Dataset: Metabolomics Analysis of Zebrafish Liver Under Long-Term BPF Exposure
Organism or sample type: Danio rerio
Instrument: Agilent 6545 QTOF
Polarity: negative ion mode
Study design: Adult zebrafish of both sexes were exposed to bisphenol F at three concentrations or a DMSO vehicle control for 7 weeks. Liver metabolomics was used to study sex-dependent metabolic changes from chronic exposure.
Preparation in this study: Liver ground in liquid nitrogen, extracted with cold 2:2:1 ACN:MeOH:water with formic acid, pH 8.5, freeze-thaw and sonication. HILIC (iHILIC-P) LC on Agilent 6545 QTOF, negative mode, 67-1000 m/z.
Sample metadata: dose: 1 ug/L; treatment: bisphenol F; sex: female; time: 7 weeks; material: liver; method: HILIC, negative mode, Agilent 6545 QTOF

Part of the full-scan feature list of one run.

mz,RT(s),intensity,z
102.1,413,2.8e3,-
540.1,414,1.8e3,1
128.0,414,1.4e3,-
293.1,415,9.4e2,-
321.1,415,6.2e2,-
809.2,415,5.3e2,-
225.1,416,1.1e3,-
281.0,417,7.6e2,-
194.9,419,6.5e2,-
279.1,419,6.5e2,-
83.0,420,5.0e2,-
265.1,421,1.3e3,-
132.0,422,6.4e4,1
115.0,422,8.3e2,-
88.0,423,2.8e3,-
244.1,426,3.1e4,1
97.0,426,2.5e4,-
182.1,426,7.2e3,-
79.0,426,4.1e3,-
96.0,426,2.3e3,-
228.1,426,2.3e3,-
167.0,426,1.4e3,-
168.0,426,1.0e3,-
124.0,426,7.6e2,-
280.0,426,7.4e2,-
103.0,426,6.5e2,-
731.3,426,4.5e2,-
123.0,427,2.1e3,-
548.2,427,8.0e2,-
427.1,427,6.8e2,-
134.0,427,6.5e2,-
152.0,427,5.0e2,-
117.0,429,6.0e3,-
168.0,431,7.1e2,-
171.0,433,4.5e3,-
84.0,434,6.0e3,-
147.0,434,2.8e3,-
558.1,435,4.8e3,1
495.0,435,6.9e2,-
145.0,436,6.6e3,1
323.0,436,5.5e3,1
101.0,436,1.9e3,-
229.0,436,5.3e2,-
179.1,436,4.8e2,-
270.0,437,8.8e2,-
194.9,437,5.2e2,-
401.0,437,4.9e2,-
83.0,437,4.4e2,-
383.1,438,5.1e2,-
169.0,439,7.5e2,-
493.0,439,4.6e2,-
105.9,439,4.5e2,-
487.1,441,1.0e3,-
240.0,441,4.8e2,-
606.1,442,3.6e4,1
91.0,442,1.4e3,-
426.0,445,6.7e3,1
341.1,445,3.2e3,1
210.0,445,1.0e3,-
425.1,445,6.5e2,-
503.2,446,5.9e3,1
347.0,447,2.4e4,1
161.0,447,2.0e3,-
851.2,447,5.7e2,-
443.1,448,5.8e2,-
229.0,449,6.4e2,-
613.1,450,4.8e2,-
445.0,451,8.4e2,-
91.0,454,1.5e3,-
115.0,455,5.6e3,1
89.0,455,7.2e2,-
174.9,455,5.5e2,-
194.9,456,2.2e3,-
140.0,456,8.7e2,-
222.0,456,4.6e2,-
133.0,457,1.1e5,1
79.0,457,2.8e3,-
231.0,457,1.6e3,-
196.9,457,8.1e2,-
390.9,457,4.5e2,-
97.0,458,1.2e4,-
292.9,458,1.9e3,-
196.0,458,1.1e3,-
71.0,458,7.6e2,-
207.0,459,2.8e3,-
153.0,459,2.2e3,-
135.0,460,2.5e3,-
305.0,460,4.7e2,-
322.0,461,5.6e2,-
357.0,464,1.7e3,-
259.0,465,2.8e3,-
254.9,466,5.0e2,-
221.1,471,1.0e3,-
565.0,472,2.2e4,1
289.0,472,1.8e3,-
665.2,473,4.5e3,1
403.0,475,1.2e3,-
169.0,478,1.4e4,1
91.0,479,1.5e3,-
362.1,480,1.3e3,-
506.0,481,4.7e3,1
185.0,481,2.1e3,-
263.0,481,5.2e2,-
337.0,485,4.7e2,-
357.0,487,3.6e3,-
139.0,487,1.4e3,-
270.9,487,8.3e2,-
519.1,487,4.9e2,-
259.0,488,6.5e3,1
194.9,488,9.7e2,-
97.0,489,1.2e4,-
174.9,489,7.8e2,-
99.0,489,5.6e2,-
173.0,491,1.1e3,-
351.1,491,2.1e3,-
89.0,491,1.2e3,-
163.0,491,8.1e2,-
129.0,491,6.3e2,-
167.0,492,1.9e3,-
91.0,492,1.5e3,-
250.0,493,2.7e3,-
371.5,493,1.5e3,-
744.1,493,9.5e2,-
116.9,495,6.6e2,-
173.0,497,1.0e3,-
588.1,498,4.6e2,-
101.0,500,4.0e3,-
123.0,502,4.9e2,-
145.0,505,7.1e2,-
182.9,508,1.2e3,-
162.9,510,8.8e2,-
117.0,511,4.9e4,1
73.0,511,1.4e4,-
154.9,511,4.9e3,-
75.0,511,9.9e2,-
156.9,511,7.3e2,-
260.9,511,5.0e2,-
436.8,511,4.6e2,-
161.0,512,1.5e4,-
198.9,512,7.7e3,-
236.9,512,3.8e3,-
336.8,512,1.4e3,-
298.9,512,1.3e3,-
200.9,512,1.2e3,-
238.9,512,7.9e2,-
292.8,512,4.8e2,-
220.9,516,1.7e3,-
305.1,516,8.0e2,-
138.9,518,3.5e3,-
182.9,518,3.0e3,-
611.1,518,1.1e3,-
204.9,519,1.3e3,-
167.0,520,2.3e3,-
101.0,521,1.7e4,-
123.0,521,3.9e3,-
145.0,521,2.6e3,-
188.9,521,7.4e2,-
85.0,522,5.2e2,-
194.9,534,6.8e2,-
579.0,536,2.2e3,1
97.0,537,4.5e2,-
145.1,539,2.3e3,-
133.0,539,7.4e2,-
104.0,542,2.2e3,-
173.1,544,2.1e3,-
302.1,556,4.8e2,-
320.1,557,1.1e3,-
97.0,598,4.5e2,-
173.0,613,4.1e3,-
154.9,628,8.5e2,-
232.9,633,7.6e2,-
95.0,636,1.0e4,-
96.0,643,6.5e2,-
174.0,651,5.1e2,-
97.0,653,4.8e2,-
77.0,669,6.3e2,-
97.0,752,4.4e2,-
83.0,755,7.2e2,-
191.0,834,1.3e3,-
97.0,834,9.5e2,-
175.0,840,3.6e3,-
156.9,844,5.6e2,-
293.2,955,4.7e2,-
77.0,957,4.8e2,-
173.0,960,3.9e3,-
337.9,960,1.7e3,-
249.0,961,3.5e4,-
119.0,964,4.0e4,-
966.0,964,5.5e3,-
119.0,1007,1.5e4,-
119.0,1017,1.4e4,-
119.0,1033,1.3e4,-
119.0,1057,1.3e4,-
119.0,1079,1.2e4,-
119.0,1085,1.2e4,-
119.0,1098,1.2e4,-
119.0,1133,1.2e4,-
119.0,1145,1.3e4,-
119.0,1149,1.2e4,-
119.0,1158,1.2e4,-
